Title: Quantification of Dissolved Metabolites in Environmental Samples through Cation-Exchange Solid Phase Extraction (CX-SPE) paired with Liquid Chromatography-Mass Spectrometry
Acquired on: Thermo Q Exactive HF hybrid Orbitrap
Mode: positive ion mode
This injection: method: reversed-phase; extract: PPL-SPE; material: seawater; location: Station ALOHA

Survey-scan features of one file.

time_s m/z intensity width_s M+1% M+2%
500 222.539 6.2e4 8 - -
501 94.547 8.3e4 11 - -
501 350.175 7.8e4 5 - -
502 412.068 9.2e4 6 - -
502 275.164 1.9e5 6 17 -
502 420.166 1.2e5 5 - -
503 237.091 7.3e4 6 - -
503 288.175 1.4e5 3 24 -
503 397.090 8.5e4 5 - -
503 392.134 2.7e5 5 21 -
505 142.034 1.5e5 311 - -
505 193.159 1.0e5 8 - -
506 528.131 6.4e4 8 - -
506 175.148 7.2e4 8 - -
506 229.199 3.1e5 9 - -
506 250.178 2.9e5 9 - -
506 94.546 1.2e5 11 - -
506 252.244 1.3e5 11 - -
506 174.602 5.8e4 7 - -
507 273.254 3.5e5 9 18 -
507 211.169 1.3e5 8 - -
507 95.086 8.2e4 12 - -
507 442.202 6.8e4 4 - -
508 319.133 1.1e5 6 - -
508 354.170 6.3e4 5 - -
509 188.564 4.5e5 6 - -
510 470.233 7.7e4 6 33 -
510 183.989 5.8e4 15 - -
510 102.092 1.9e5 17 - -
510 331.133 1.0e5 4 31 -
511 188.564 4.5e5 5 - -
512 172.170 4.6e5 3 11 -
512 171.006 2.3e5 550 - -
513 209.077 1.3e5 4 - -
513 201.560 7.8e4 8 - -
513 199.169 7.7e4 4 - -
513 222.539 6.2e4 11 - -
515 284.041 3.1e5 13 14 -
515 295.227 1.8e5 6 - -
515 376.270 2.0e5 5 28 -
515 311.186 1.4e5 8 - -
515 271.003 1.3e5 9 - -
515 341.233 6.2e4 4 - -
516 277.216 8.3e4 6 - -
517 167.070 9.1e4 2 - -
518 102.092 1.9e5 6 - -
518 216.096 1.8e5 30 - -
518 335.128 7.6e4 3 - -
519 478.172 1.4e5 5 27 -
519 233.108 7.1e4 3 - -
519 188.564 5.1e5 32 - -
519 450.140 2.6e5 4 21 -
519 209.077 1.5e5 8 - -
519 455.095 8.1e4 3 - -
520 167.549 1.7e5 8 - -
520 182.033 8.0e4 457 - -
521 183.080 8.0e4 2 - -
521 226.123 3.0e5 3 16 -
521 418.238 7.3e4 6 - -
521 277.180 6.0e4 4 - -
522 183.081 1.1e5 2 - -
522 319.133 6.1e4 5 - -
522 102.092 1.9e5 2 - -
522 237.091 1.0e5 5 - -
523 209.077 1.3e5 5 - -
523 343.296 1.2e5 4 26 -
524 102.092 1.9e5 14 - -
524 432.239 5.9e4 3 - -
525 206.622 6.9e4 3 - -
525 297.243 2.9e5 3 21 -
525 227.136 2.7e5 3 26 -
525 279.232 2.4e5 3 19 -
525 355.246 1.1e5 3 - -
525 315.253 1.1e5 3 - -
525 149.060 9.5e4 6 - -
526 167.070 3.1e5 6 11 -
526 111.021 3.5e5 65 - -
527 196.105 1.0e5 6 - -
527 173.030 3.8e5 440 - -
527 335.128 1.0e5 3 26 -
528 109.042 7.3e4 16 - -
528 186.185 6.3e4 31 - -
528 213.091 1.1e5 15 - -
529 275.278 1.6e5 7 - -
529 353.215 8.1e4 4 - -
529 308.259 1.2e5 12 24 -
530 399.211 1.3e5 3 25 -
530 230.248 1.1e5 7 - -
531 331.191 1.2e5 4 23 -
532 444.243 7.4e4 4 - -
533 443.237 1.5e5 4 - -
533 167.070 1.1e5 7 - -
533 442.202 7.3e4 4 - -
533 209.077 1.3e5 11 - -
533 376.270 6.6e4 5 - -
533 95.050 5.3e5 5 - -
534 199.988 1.9e5 119 - -
534 111.537 7.6e4 81 - -
535 162.985 7.3e4 227 - -
536 339.153 2.1e5 6 17 -
536 475.214 8.7e4 7 - -
536 362.124 9.6e4 7 - -
537 222.541 6.4e4 8 - -
537 359.243 3.8e5 3 29 -
537 193.102 2.8e5 3 16 -
537 134.090 1.5e5 3 - -
537 136.100 7.2e4 3 - -
538 474.211 3.4e5 7 - -
538 313.179 2.2e5 3 - -
538 268.180 1.1e5 3 - -
538 336.167 7.7e4 3 - -
538 187.094 6.2e4 5 - -
538 307.097 9.6e4 3 29 -
538 102.092 1.7e5 3 - -
538 216.094 1.5e5 16 - -
539 433.184 8.2e4 8 - -
539 207.175 1.1e5 5 19 -
539 498.120 7.0e4 3 - -
539 502.223 6.3e4 5 37 -
539 207.607 8.4e4 4 - -
540 319.133 1.9e5 4 25 -
540 216.096 1.3e5 20 - -
541 95.050 4.7e5 7 - -
542 165.068 1.1e5 457 - -
542 103.532 6.5e4 20 - -
542 318.281 7.1e4 3 - -
543 167.999 9.1e4 297 - -
543 102.092 1.9e5 5 - -
543 348.160 9.0e4 6 - -
543 437.044 8.3e4 8 33 -
543 222.541 6.3e4 11 - -
544 167.549 1.4e5 12 - -
545 209.190 1.3e5 6 - -
546 255.196 6.6e4 6 - -
546 208.615 8.6e4 4 - -
546 426.207 6.8e4 3 - -
547 272.259 8.8e4 8 - -
547 95.050 4.6e5 11 - -
547 393.286 3.5e5 3 23 -
547 376.260 2.4e5 3 24 -
547 421.318 1.5e5 3 26 -
547 272.222 1.4e5 4 - -
547 254.212 6.9e4 3 - -
548 188.564 5.0e5 6 - -
548 111.021 3.3e5 14 - -
549 440.063 8.0e4 4 - -
549 102.092 1.8e5 8 - -
549 94.546 1.1e5 7 - -
549 460.212 1.2e5 3 28 -
550 339.153 4.0e5 4 - -
550 234.186 7.8e4 7 - -
551 340.156 7.1e4 4 - -
551 318.301 6.1e4 4 - -
552 289.176 9.9e4 5 - -
552 227.064 6.0e4 12 - -
552 448.218 3.0e5 3 22 -
552 331.133 2.3e5 6 26 -
552 440.171 1.8e5 5 23 -
552 476.250 1.5e5 3 27 -
552 431.192 1.2e5 3 27 -
552 334.234 7.7e4 5 - -
552 468.202 6.2e4 5 - -
552 295.191 1.3e5 5 19 -
552 453.174 7.6e4 4 - -
553 269.175 3.4e5 3 18 -
553 286.202 1.8e5 3 18 -
553 314.233 1.5e5 3 20 -
553 255.586 6.1e4 3 - -
554 222.543 6.0e4 9 - -
555 167.549 1.4e5 13 - -
556 188.564 4.1e5 8 - -
556 94.546 1.1e5 4 - -
556 253.123 6.5e4 4 - -
557 135.097 2.2e5 3 17 -
557 315.192 9.2e4 2 26 -
558 102.092 1.8e5 2 - -
559 95.050 4.2e5 6 - -
559 91.030 9.2e4 83 - -
559 94.546 1.2e5 12 - -
560 460.195 1.2e5 6 - -
560 272.259 4.3e5 3 17 -
560 102.092 1.7e5 6 - -
561 361.144 6.1e4 5 - -
561 95.050 4.1e5 16 - -
561 274.036 6.4e4 5 - -
562 304.191 1.7e5 4 20 -
562 262.547 7.4e4 3 - -
562 263.546 8.5e4 4 26 -
562 111.021 3.5e5 7 - -
562 498.177 1.0e5 5 - -
563 418.238 6.1e4 5 - -
564 319.133 6.9e4 5 - -
565 348.217 3.1e5 3 22 -
565 257.168 1.3e5 10 20 -
565 376.249 6.1e4 3 - -
565 288.254 2.7e5 4 17 -
565 382.057 5.5e5 4 23 10
565 170.097 1.7e5 4 - -
566 331.191 5.9e4 5 - -
566 188.564 4.3e5 20 - -
